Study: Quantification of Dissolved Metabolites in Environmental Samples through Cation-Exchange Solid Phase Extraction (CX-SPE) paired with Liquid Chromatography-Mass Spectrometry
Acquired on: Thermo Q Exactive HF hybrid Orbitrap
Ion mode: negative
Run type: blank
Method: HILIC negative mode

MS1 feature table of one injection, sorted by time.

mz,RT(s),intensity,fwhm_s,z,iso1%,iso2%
108.019,42,2.0e5,6,-,-,-
184.062,42,1.9e5,16,-,-,-
225.089,42,1.8e5,9,-,-,-
202.073,42,1.7e5,19,-,-,-
216.089,42,1.6e5,15,-,-,-
167.053,42,1.4e5,10,-,-,-
115.029,42,1.3e5,10,-,-,-
109.051,42,1.3e5,11,-,-,-
165.078,42,1.2e5,14,-,-,-
158.047,42,1.1e5,12,-,-,-
69.008,42,1.1e5,17,-,-,-
158.072,42,1.1e5,12,-,-,-
228.089,42,1.0e5,11,-,-,-
142.040,42,1.0e5,16,-,-,-
135.030,42,1.0e5,12,-,-,-
187.073,42,9.8e4,13,-,-,-
201.089,42,9.0e4,7,-,-,-
176.082,42,9.0e4,25,-,-,-
84.027,42,7.9e4,12,-,-,-
76.987,42,7.7e4,5,-,-,-
218.105,42,7.3e4,9,-,-,-
119.034,42,7.2e4,26,-,-,-
241.085,42,7.2e4,15,-,-,-
176.057,42,6.8e4,12,-,-,-
180.078,42,6.3e4,11,-,-,-
211.279,42,6.0e4,22,-,-,-
164.065,42,5.9e4,9,-,-,-
214.109,42,5.4e4,6,-,-,-
158.055,42,5.3e4,18,-,-,-
264.101,42,5.1e4,13,-,-,-
93.028,42,4.8e4,6,-,-,-
217.084,42,4.7e4,12,-,-,-
249.089,42,4.7e4,10,-,-,-
119.048,42,4.6e4,17,-,-,-
282.112,42,4.6e4,9,-,-,-
207.088,42,4.2e4,8,-,-,-
189.089,43,5.3e4,24,-,-,-
140.071,44,7.1e4,80,-,-,-
185.046,44,6.9e4,79,-,-,-
61.010,44,4.4e4,16,-,-,-
138.067,45,2.4e5,30,-,-,-
158.035,45,7.0e4,8,-,-,-
193.073,45,6.6e4,27,-,-,-
229.085,45,6.2e4,27,-,-,-
170.046,45,5.8e4,23,-,-,-
257.116,45,5.3e4,25,-,-,-
226.074,45,5.1e4,19,-,-,-
151.070,45,4.9e4,8,-,-,-
124.001,45,4.8e4,11,-,-,-
181.052,45,4.6e4,14,-,-,-
254.104,45,4.3e4,74,-,-,-
129.045,45,4.2e4,14,-,-,-
122.035,46,3.1e5,12,-,-,-
257.240,46,6.3e4,19,-,-,-
76.003,46,5.2e4,9,-,-,-
125.899,46,4.8e4,29,-,-,-
152.035,46,4.7e4,74,-,-,-
246.058,47,2.5e5,96,-,-,-
381.204,47,1.5e5,128,-,-,-
91.021,47,1.2e5,64,-,-,-
269.104,47,4.3e4,17,-,-,-
212.133,48,5.9e4,21,-,-,-
89.013,49,2.0e5,14,-,-,-
167.053,49,1.5e5,7,-,-,-
239.105,49,1.1e5,21,-,-,-
132.867,49,1.0e5,60,-,-,-
136.942,49,6.9e4,82,-,-,-
172.051,49,6.7e4,17,-,-,-
61.027,49,6.6e4,27,-,-,-
134.864,49,6.4e4,15,-,-,-
152.071,50,5.4e4,75,-,-,-
238.109,51,2.7e5,301,1,20,-
212.018,51,7.5e4,57,-,-,-
79.956,52,2.1e5,29,-,-,-
196.065,52,1.0e5,45,-,-,-
94.004,52,4.8e4,15,-,-,-
272.019,53,1.8e5,82,-,-,-
61.009,53,5.5e4,11,-,-,-
227.700,53,4.8e4,6,-,-,-
378.146,54,6.3e4,64,-,-,-
162.030,54,4.3e4,30,-,-,-
312.012,55,8.2e4,72,-,-,-
169.834,55,4.1e4,13,-,-,-
285.271,55,4.2e4,33,-,-,-
231.100,55,4.1e4,25,-,-,-
182.047,56,5.5e4,10,-,-,-
110.939,57,6.2e4,82,-,-,-
355.099,58,1.5e5,80,-,-,-
156.066,58,6.8e4,75,-,-,-
210.932,58,4.7e4,20,-,-,-
248.055,59,1.0e5,52,-,-,-
199.098,59,5.0e4,78,-,-,-
326.188,60,4.4e4,64,-,-,-
122.035,61,2.3e5,9,-,-,-
167.053,61,1.4e5,18,-,-,-
134.071,61,1.0e5,7,-,-,-
129.091,61,9.1e4,86,-,-,-
61.027,61,5.2e4,11,-,-,-
227.690,62,4.4e4,14,-,-,-
184.109,64,7.9e4,54,-,-,-
144.975,64,6.1e4,76,-,-,-
241.218,64,5.6e4,16,-,-,-
226.010,65,5.4e4,71,-,-,-
154.947,66,1.4e5,65,-,-,-
176.094,66,4.6e4,12,-,-,-
172.958,68,2.9e5,72,-,-,-
238.128,68,6.9e4,75,-,-,-
208.935,69,6.9e4,39,-,-,-
164.035,69,5.9e4,73,-,-,-
147.056,70,4.1e4,14,-,-,-
66.009,71,3.0e5,9,-,-,-
122.035,71,2.7e5,11,-,-,-
151.051,71,5.7e4,43,-,-,-
189.089,71,5.0e4,8,-,-,-
100.960,71,4.9e4,75,-,-,-
147.019,71,4.7e4,19,-,-,-
112.051,71,4.2e4,12,-,-,-
61.027,72,5.1e4,13,-,-,-
61.009,72,4.8e4,14,-,-,-
96.976,73,3.2e5,4,-,-,-
167.053,74,1.2e5,9,-,-,-
119.034,75,5.1e4,24,-,-,-
90.009,78,3.6e5,4,-,-,-
66.009,78,2.5e5,4,-,-,-
89.013,78,1.9e5,5,-,-,-
134.072,78,1.8e5,4,-,-,-
190.073,78,1.7e5,4,-,-,-
107.037,78,1.1e5,6,-,-,-
160.062,78,1.0e5,5,-,-,-
148.062,78,1.0e5,4,-,-,-
142.040,78,9.2e4,8,-,-,-
188.094,78,8.4e4,4,-,-,-
187.098,78,5.4e4,7,-,-,-
215.094,78,5.3e4,19,-,-,-
146.055,78,5.3e4,8,-,-,-
146.047,78,5.2e4,8,-,-,-
158.035,78,4.5e4,12,-,-,-
119.048,78,4.2e4,8,-,-,-
227.676,78,4.2e4,9,-,-,-
122.054,78,4.2e4,9,-,-,-
225.077,79,5.4e4,75,-,-,-
265.149,80,3.6e5,9,1,11,-
434.108,80,1.4e5,10,-,-,-
61.036,80,6.9e4,9,-,-,-
358.133,81,5.8e4,8,-,-,-
285.208,81,4.5e4,5,-,-,-
61.005,81,4.2e4,28,-,-,-
297.074,82,5.6e4,6,-,-,-
379.069,83,2.9e5,9,1,27,-
449.144,83,2.5e5,9,1,27,-
236.032,83,1.7e5,7,-,-,-
334.182,83,8.5e4,8,-,-,-
165.041,83,7.6e4,10,-,-,-
280.120,83,4.8e4,6,-,-,-
256.022,84,3.5e5,7,-,-,-
293.079,84,1.1e5,6,-,-,-
463.123,84,9.0e4,8,-,-,-
279.063,84,7.0e4,6,-,-,-
427.069,84,6.5e4,7,-,-,-
253.084,84,5.5e4,6,-,-,-
279.161,85,1.9e5,19,-,-,-
208.098,85,1.7e5,9,-,-,-
265.158,85,1.4e5,9,-,-,-
253.047,85,9.5e4,8,-,-,-
365.053,85,9.2e4,7,-,-,-
292.084,85,7.8e4,9,-,-,-
261.052,85,7.5e4,8,-,-,-
296.130,85,6.9e4,9,-,-,-
219.078,85,5.9e4,7,-,-,-
279.128,86,2.4e5,6,-,-,-
393.082,86,2.1e5,8,1,28,-
345.081,86,9.4e4,9,-,-,-
317.086,86,8.0e4,5,-,-,-
300.089,86,6.9e4,9,-,-,-
294.099,86,6.6e4,5,-,-,-
343.102,86,4.9e4,8,-,-,-
298.073,87,2.7e5,8,-,-,-
302.043,87,1.6e5,7,-,-,-
195.066,87,1.3e5,19,-,-,-
305.086,87,1.2e5,11,-,-,-
407.097,87,1.2e5,11,-,-,-
263.057,87,8.3e4,6,-,-,-
361.167,87,7.7e4,10,-,-,-
179.144,87,7.2e4,4,-,-,-
275.032,87,6.7e4,5,-,-,-
278.068,87,6.0e4,7,-,-,-
204.066,87,5.8e4,4,-,-,-
301.145,88,3.1e5,18,-,-,-
299.130,88,2.9e5,16,-,-,-
317.140,88,2.8e5,18,-,-,-
208.147,88,2.8e5,9,-,-,-
223.134,88,2.4e5,7,-,-,-
311.130,88,1.7e5,16,-,-,-
331.156,88,1.6e5,19,-,-,-
239.129,88,1.6e5,9,-,-,-
197.155,88,1.6e5,8,-,-,-
309.172,88,1.3e5,10,-,-,-
225.052,88,1.3e5,9,-,-,-
301.182,88,1.3e5,9,-,-,-
99.081,88,1.2e5,5,-,-,-
